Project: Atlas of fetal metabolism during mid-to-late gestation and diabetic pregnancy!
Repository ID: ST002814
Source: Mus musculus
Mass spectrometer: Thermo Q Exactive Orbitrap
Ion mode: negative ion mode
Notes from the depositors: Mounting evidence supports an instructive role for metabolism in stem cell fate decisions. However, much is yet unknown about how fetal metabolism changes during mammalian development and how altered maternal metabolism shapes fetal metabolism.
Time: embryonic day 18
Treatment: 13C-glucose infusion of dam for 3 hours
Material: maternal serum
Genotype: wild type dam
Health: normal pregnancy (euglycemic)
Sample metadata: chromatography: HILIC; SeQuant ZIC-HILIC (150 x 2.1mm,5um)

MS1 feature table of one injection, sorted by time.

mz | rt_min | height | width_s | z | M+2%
174.9163 | 15.12 | 1.9e4 | 194 | - | -
232.9357 | 15.12 | 1.5e4 | 159 | - | -
183.0296 | 15.17 | 8.1e4 | 38 | - | -
416.8310 | 15.17 | 2.9e4 | 116 | - | -
354.9021 | 15.17 | 1.6e4 | 109 | - | -
172.9687 | 15.24 | 2.5e5 | 148 | - | -
332.8947 | 15.24 | 6.4e4 | 116 | - | -
154.9581 | 15.24 | 5.6e4 | 138 | - | -
314.8845 | 15.29 | 1.7e5 | 131 | - | -
182.8978 | 15.29 | 8.6e4 | 53 | - | -
184.8937 | 15.29 | 3.0e4 | 85 | - | -
235.9522 | 15.29 | 2.9e4 | 92 | - | -
430.8715 | 15.29 | 2.7e4 | 144 | - | -
94.9544 | 15.29 | 1.9e4 | 120 | - | -
232.9483 | 15.29 | 1.5e4 | 84 | - | -
250.9465 | 15.35 | 3.0e5 | 148 | - | -
414.8431 | 15.35 | 6.7e4 | 113 | 1 | -
315.8838 | 15.35 | 2.8e4 | 134 | - | -
498.8247 | 15.35 | 2.4e4 | 127 | 1 | -
252.9433 | 15.35 | 2.2e4 | 130 | - | -
255.9175 | 15.35 | 2.2e4 | 116 | - | -
456.8245 | 15.35 | 1.5e4 | 116 | - | -
251.9460 | 15.41 | 3.1e4 | 123 | - | -
330.9205 | 15.41 | 2.5e4 | 109 | - | -
182.9981 | 15.41 | 2.2e4 | 39 | - | -
240.8885 | 15.47 | 2.1e4 | 183 | - | -
270.8920 | 15.47 | 2.0e4 | 127 | - | -
370.8504 | 15.47 | 1.9e4 | 123 | - | -
198.9480 | 15.47 | 1.6e4 | 123 | - | -
336.8665 | 15.52 | 6.2e4 | 127 | - | -
436.8246 | 15.52 | 2.7e4 | 134 | - | -
154.9706 | 15.52 | 2.2e4 | 109 | - | -
276.9250 | 15.52 | 1.4e4 | 63 | - | -
254.9179 | 15.59 | 2.1e5 | 131 | - | -
356.8649 | 15.59 | 1.7e4 | 127 | - | -
536.7804 | 15.59 | 1.4e4 | 102 | - | -
354.8768 | 15.64 | 1.0e5 | 116 | - | -
184.9343 | 15.64 | 2.4e4 | 35 | - | -
386.8451 | 15.64 | 1.8e4 | 46 | - | -
114.9500 | 15.70 | 2.1e4 | 228 | - | -
194.9629 | 15.70 | 1.4e4 | 64 | - | -
194.9508 | 15.77 | 1.3e5 | 113 | - | -
376.8587 | 15.77 | 7.8e4 | 71 | - | -
520.8066 | 15.77 | 3.7e4 | 60 | - | -
272.0176 | 15.77 | 3.5e4 | 194 | - | -
280.8811 | 15.77 | 1.6e4 | 81 | - | -
254.9300 | 15.77 | 1.6e4 | 74 | - | -
392.8329 | 15.77 | 1.5e4 | 85 | - | -
95.0036 | 15.82 | 1.9e4 | 127 | - | -
420.8502 | 15.82 | 1.9e4 | 123 | - | -
290.0280 | 15.88 | 4.8e4 | 183 | - | -
94.9817 | 15.88 | 1.4e4 | 70 | - | -
215.0459 | 15.88 | 1.4e4 | 194 | - | -
355.9993 | 15.88 | 1.4e4 | 71 | - | -
94.9914 | 15.94 | 5.0e5 | 105 | - | -
224.9144 | 15.94 | 1.0e5 | 127 | - | -
312.0098 | 15.94 | 6.9e4 | 113 | - | -
294.9101 | 15.94 | 5.7e4 | 77 | - | -
320.8894 | 15.94 | 2.3e4 | 50 | - | -
316.0434 | 15.94 | 1.7e4 | 183 | - | -
204.9118 | 16.00 | 2.1e5 | 71 | - | -
244.9045 | 16.00 | 1.5e5 | 46 | - | -
276.9001 | 16.00 | 3.4e4 | 71 | - | -
72.9682 | 16.00 | 2.1e4 | 201 | - | -
542.7886 | 16.00 | 1.9e4 | 42 | - | -
156.9504 | 16.00 | 1.8e4 | 99 | - | -
454.8352 | 16.00 | 1.7e4 | 91 | - | -
234.9435 | 16.06 | 5.2e4 | 57 | - | -
460.8404 | 16.06 | 4.2e4 | 39 | - | -
342.8714 | 16.06 | 3.2e4 | 42 | - | -
288.8944 | 16.06 | 3.1e4 | 39 | - | -
316.8917 | 16.06 | 3.0e4 | 39 | - | -
442.8295 | 16.06 | 2.9e4 | 39 | 1 | -
260.9221 | 16.06 | 2.6e4 | 46 | - | -
176.9402 | 16.06 | 2.1e4 | 92 | - | -
290.8868 | 16.06 | 2.1e4 | 39 | - | -
476.8157 | 16.06 | 1.8e4 | 46 | - | -
312.8819 | 16.06 | 1.6e4 | 35 | - | -
526.8129 | 16.06 | 1.6e4 | 21 | - | -
426.8329 | 16.06 | 1.4e4 | 18 | - | -
206.9098 | 16.06 | 1.4e4 | 106 | - | -
310.8762 | 16.12 | 1.4e5 | 39 | - | -
182.9558 | 16.12 | 7.0e4 | 53 | - | -
264.9073 | 16.12 | 6.8e4 | 49 | - | -
377.9812 | 16.12 | 5.0e4 | 49 | - | -
300.9153 | 16.12 | 4.6e4 | 35 | - | -
482.8219 | 16.12 | 4.4e4 | 32 | - | -
323.8727 | 16.12 | 4.0e4 | 32 | 1 | -
426.8534 | 16.12 | 3.9e4 | 32 | - | -
429.8356 | 16.12 | 3.5e4 | 21 | - | -
343.8684 | 16.12 | 3.1e4 | 21 | - | -
382.8633 | 16.12 | 2.6e4 | 32 | - | -
418.8461 | 16.12 | 2.3e4 | 18 | - | -
548.7928 | 16.12 | 2.1e4 | 28 | - | -
394.8581 | 16.12 | 1.5e4 | 116 | - | -
304.8999 | 16.12 | 1.4e4 | 35 | - | -
486.8194 | 16.12 | 1.4e4 | 35 | - | -
386.8608 | 16.12 | 1.4e4 | 32 | - | -
350.8685 | 16.18 | 1.2e5 | 28 | - | -
370.8708 | 16.18 | 5.3e4 | 28 | - | -
448.8348 | 16.18 | 4.4e4 | 21 | - | -
368.8658 | 16.18 | 4.0e4 | 14 | - | -
160.9477 | 16.18 | 3.8e4 | 74 | - | -
335.8807 | 16.18 | 3.7e4 | 18 | - | -
330.8787 | 16.18 | 3.7e4 | 35 | - | -
449.8322 | 16.18 | 3.0e4 | 10 | - | -
417.9737 | 16.18 | 2.2e4 | 39 | - | -
483.9447 | 16.18 | 1.4e4 | 32 | - | -
373.8829 | 16.23 | 9.3e4 | 17 | - | -
436.8429 | 16.23 | 5.4e4 | 14 | - | -
384.8741 | 16.23 | 5.2e4 | 17 | - | -
371.8685 | 16.23 | 5.0e4 | 11 | - | -
522.8037 | 16.23 | 4.1e4 | 17 | - | -
318.8866 | 16.23 | 3.6e4 | 14 | - | -
628.7669 | 16.23 | 3.5e4 | 11 | - | -
540.8178 | 16.23 | 3.4e4 | 11 | - | -
432.8564 | 16.23 | 2.9e4 | 14 | - | -
101.9792 | 16.23 | 2.4e4 | 46 | - | -
434.8533 | 16.23 | 2.3e4 | 14 | - | -
124.0387 | 16.23 | 1.7e4 | 387 | - | -
182.9906 | 16.29 | 8.9e4 | 112 | - | -
366.8838 | 16.29 | 6.0e4 | 31 | - | -
417.8599 | 16.29 | 5.5e4 | 13 | - | -
452.8504 | 16.29 | 4.7e4 | 17 | - | -
478.8550 | 16.29 | 4.0e4 | 17 | - | -
406.8679 | 16.29 | 2.5e4 | 14 | - | -
640.7753 | 16.29 | 2.4e4 | 14 | - | -
588.7870 | 16.29 | 2.1e4 | 14 | - | -
261.1484 | 16.29 | 1.8e4 | 63 | - | -
89.0228 | 16.35 | 3.1e5 | 307 | - | -
183.0277 | 16.35 | 8.3e4 | 21 | - | -
152.0336 | 16.35 | 4.6e4 | 397 | - | -
178.9740 | 16.35 | 3.9e4 | 81 | - | -
82.9728 | 16.35 | 3.4e4 | 13 | - | -
249.1483 | 16.35 | 2.0e4 | 330 | - | -
683.4355 | 16.40 | 1.6e5 | 26 | - | -
160.9632 | 16.40 | 8.3e4 | 17 | - | -
789.4003 | 16.46 | 1.2e5 | 26 | - | -
182.8959 | 16.46 | 9.7e4 | 20 | - | -
122.9290 | 16.52 | 5.6e5 | 32 | - | -
188.8675 | 16.52 | 4.8e5 | 32 | - | -
200.9557 | 16.52 | 2.5e5 | 39 | - | -
100.9935 | 16.52 | 2.3e5 | 10 | - | -
122.9482 | 16.52 | 1.7e5 | 32 | - | -
838.0536 | 16.52 | 1.2e5 | 13 | - | -
182.9346 | 16.52 | 1.1e5 | 54 | - | -
100.9975 | 16.52 | 8.4e4 | 32 | - | -
80.9636 | 16.52 | 6.2e4 | 410 | - | -
166.9318 | 16.57 | 2.7e5 | 29 | - | -
162.9353 | 16.57 | 2.4e5 | 29 | - | -
131.9662 | 16.57 | 1.8e5 | 29 | - | -
150.9608 | 16.57 | 1.8e5 | 26 | - | -
134.9838 | 16.57 | 1.6e5 | 74 | - | -
188.9043 | 16.57 | 1.3e5 | 23 | - | -
99.0410 | 16.57 | 1.2e5 | 32 | - | -
359.8899 | 16.63 | 5.3e5 | 22 | - | -
147.9610 | 16.63 | 4.7e5 | 29 | - | -
228.9211 | 16.63 | 4.1e5 | 19 | - | -
122.9695 | 16.63 | 3.4e5 | 29 | - | -
162.9799 | 16.63 | 2.7e5 | 26 | - | -
877.7027 | 16.63 | 2.6e5 | 26 | - | -
844.7183 | 16.63 | 2.3e5 | 32 | - | -
266.9279 | 16.63 | 2.3e5 | 32 | - | -
180.9591 | 16.63 | 2.1e5 | 19 | - | -
315.4000 | 16.63 | 2.0e5 | 16 | - | -
141.0216 | 16.63 | 1.9e5 | 22 | - | -
140.9578 | 16.63 | 1.9e5 | 29 | - | -
362.8896 | 16.63 | 1.7e5 | 19 | - | -
185.0343 | 16.63 | 1.7e5 | 16 | - | -
332.8993 | 16.63 | 1.5e5 | 29 | - | -
143.0308 | 16.63 | 1.3e5 | 32 | - | -
612.7667 | 16.63 | 1.2e5 | 16 | - | -
168.9713 | 16.63 | 1.2e5 | 26 | - | -
983.6659 | 16.63 | 9.9e4 | 23 | - | -
555.8228 | 16.63 | 9.7e4 | 16 | - | -
144.9540 | 16.63 | 9.3e4 | 22 | - | -
235.1690 | 16.63 | 8.6e4 | 413 | - | -
103.4109 | 16.63 | 7.4e4 | 17 | - | -
601.8029 | 16.68 | 5.6e5 | 13 | - | -
738.7527 | 16.68 | 5.4e5 | 19 | - | -
100.9722 | 16.68 | 5.1e5 | 32 | - | -
771.7390 | 16.68 | 5.1e5 | 19 | - | -
101.0104 | 16.68 | 4.9e5 | 32 | - | -
389.8752 | 16.68 | 4.6e5 | 19 | - | -
383.8870 | 16.68 | 4.4e5 | 19 | - | -
303.9077 | 16.68 | 4.3e5 | 19 | - | -
100.9873 | 16.68 | 4.1e5 | 36 | - | -
256.9257 | 16.68 | 4.0e5 | 19 | - | -
449.8583 | 16.68 | 4.0e5 | 19 | - | -
270.9412 | 16.68 | 3.7e5 | 26 | - | -
204.9690 | 16.68 | 3.6e5 | 26 | - | -
462.8658 | 16.68 | 3.5e5 | 19 | - | -
802.7383 | 16.68 | 3.5e5 | 16 | - | -
123.9998 | 16.68 | 3.3e5 | 32 | - | -
164.9764 | 16.68 | 3.2e5 | 26 | - | -
190.9534 | 16.68 | 3.2e5 | 19 | - | -
758.7483 | 16.68 | 3.1e5 | 16 | - | -
666.2769 | 16.68 | 3.1e5 | 13 | - | -
399.8816 | 16.68 | 3.0e5 | 22 | - | -
250.9384 | 16.68 | 3.0e5 | 22 | - | -
